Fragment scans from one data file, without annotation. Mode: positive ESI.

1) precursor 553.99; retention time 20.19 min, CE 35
strong (>30%): 544.81 413.30
medium (5-30%): 536.23 545.53 404.24 493.28 490.13 471.36 426.08 535.43 340.26 413.94 355.39 227.05

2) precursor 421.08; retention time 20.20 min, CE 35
strong (>30%): 412.07 307.07 402.28 331.09 411.21 403.05 344.93 378.36 271.06 349.09 365.01 329.01
medium (5-30%): 376.92 346.94

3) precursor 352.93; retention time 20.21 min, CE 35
strong (>30%): 224.80 288.94 296.89 242.84
medium (5-30%): 226.91 334.59 244.82 278.97 225.83 314.56 352.60 215.95 342.89 262.75

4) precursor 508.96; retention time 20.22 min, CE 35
strong (>30%): 434.95
medium (5-30%): 381.05 345.10 500.08
weak (<5%): 307.00 398.98 214.93 491.68

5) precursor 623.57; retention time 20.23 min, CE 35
strong (>30%): 606.42 605.43
medium (5-30%): 344.29 332.27 431.34 262.97 326.23 495.11 403.39 235.19 434.92 350.22
weak (<5%): 274.17 307.04

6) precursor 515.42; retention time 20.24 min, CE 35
strong (>30%): 498.45 257.01 174.98
medium (5-30%): 497.28 242.00 271.15 341.18 274.27 365.06 441.01 386.95 225.11 214.14 385.23

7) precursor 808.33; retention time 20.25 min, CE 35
strong (>30%): 733.70 679.90 658.00 715.77 622.72
medium (5-30%): 680.78 744.57 687.84 789.62 791.33 539.54 747.93 676.07 658.93

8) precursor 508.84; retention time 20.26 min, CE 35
strong (>30%): 434.95
medium (5-30%): 345.08 381.02
weak (<5%): 490.47 307.16 214.93 500.37 358.99 398.83 491.67 499.72

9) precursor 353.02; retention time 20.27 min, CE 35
strong (>30%): 224.77 296.88 288.88 226.81
medium (5-30%): 244.77 242.75 335.13 314.70 225.91 278.84 296.22 285.04 171.84 167.84

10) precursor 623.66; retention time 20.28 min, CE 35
strong (>30%): 606.47 605.69 344.26
medium (5-30%): 431.17 332.22 263.02 403.30 495.05 326.20 350.21 235.10 274.29 434.98 343.54

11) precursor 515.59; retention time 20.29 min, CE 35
strong (>30%): 498.42 257.03 175.05
medium (5-30%): 242.11 497.39 271.08 341.14 499.37 274.17 440.99 364.99 385.32 225.12 368.25

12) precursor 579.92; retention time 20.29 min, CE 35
strong (>30%): 562.29 570.84 561.25 451.99 429.90 435.05
medium (5-30%): 469.87 505.97 505.25 515.77 451.29 310.03 394.61 310.97

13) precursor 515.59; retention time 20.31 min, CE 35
strong (>30%): 498.42 257.03 175.09
medium (5-30%): 497.37 242.09 271.10 499.52 341.14 274.16 441.01 225.11 387.14 365.11 382.25

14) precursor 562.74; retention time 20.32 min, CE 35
strong (>30%): 554.09 553.47
medium (5-30%): 544.85 545.56
weak (<5%): 498.64 480.60 435.06 413.23

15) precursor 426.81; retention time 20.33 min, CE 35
strong (>30%): 240.93
medium (5-30%): 297.89 214.78 345.00 258.90 298.94 232.64 307.07 408.27
weak (<5%): 382.37 315.69 409.25 308.03 351.93

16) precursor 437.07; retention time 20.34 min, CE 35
strong (>30%): 344.99
medium (5-30%): 309.04
weak (<5%): 362.84 408.61

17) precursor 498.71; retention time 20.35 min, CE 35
strong (>30%): 490.06 489.39
medium (5-30%): 370.92 481.11 480.26
weak (<5%): 349.08 424.98 370.08 388.91 435.84 453.65 435.10 424.06 313.94

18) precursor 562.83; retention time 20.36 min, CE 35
strong (>30%): 553.86
medium (5-30%): 544.92
weak (<5%): 545.58 498.55 435.08 490.16 480.64

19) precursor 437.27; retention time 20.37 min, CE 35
strong (>30%): 344.93
medium (5-30%): 308.97
weak (<5%): 362.89 408.65 306.97

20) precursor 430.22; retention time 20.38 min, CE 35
strong (>30%): 359.70 355.98 244.95 358.82 342.08 302.11 421.14 344.95 375.14 412.10 411.18 365.82 364.72 385.03

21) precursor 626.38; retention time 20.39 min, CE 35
strong (>30%): 608.58 607.59 553.49 617.31 562.63
medium (5-30%): 499.00 498.09 609.47 475.94 345.22 561.67 618.10 551.99 476.99

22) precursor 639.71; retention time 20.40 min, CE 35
strong (>30%): 510.88 622.13 529.85 630.05 565.94 594.83 511.98 612.84 564.82 621.28 528.83 567.60 488.82 574.77

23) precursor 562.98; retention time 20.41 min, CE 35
strong (>30%): 554.11 553.46
medium (5-30%): 544.83 545.57
weak (<5%): 435.10 498.76 480.74 413.35 489.98

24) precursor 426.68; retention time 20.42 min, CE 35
strong (>30%): 240.95
medium (5-30%): 298.03 258.62 214.90 345.03
weak (<5%): 315.65 306.98 232.61 408.12 299.03 380.97 382.23 351.86

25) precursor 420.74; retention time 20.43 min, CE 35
strong (>30%): 207.83 411.45
medium (5-30%): 403.13 402.05 346.13 306.98 378.85 377.13 344.78 330.92 291.94 347.00 235.02 374.86

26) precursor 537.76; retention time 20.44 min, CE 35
strong (>30%): 408.93 351.86 519.41 520.10 409.97
medium (5-30%): 298.70 299.76 282.13 462.99 369.88 426.47 281.10 477.70 473.87

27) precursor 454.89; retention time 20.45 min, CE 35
strong (>30%): 269.83
medium (5-30%): 287.70 243.06 344.91
weak (<5%): 390.89 287.08 299.00 327.07 408.78 380.92

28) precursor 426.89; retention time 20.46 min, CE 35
strong (>30%): 240.92 214.81 344.96
medium (5-30%): 298.06 307.04 232.65 299.05 258.70 409.13 408.21 382.24 409.97 363.11 241.96

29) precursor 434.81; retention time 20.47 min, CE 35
strong (>30%): 307.09
weak (<5%): 360.91

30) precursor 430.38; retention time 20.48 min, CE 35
strong (>30%): 244.90 359.74 355.05 342.04 355.99 301.97 412.10 345.04 389.82 421.39 359.09 364.46 358.26 367.15
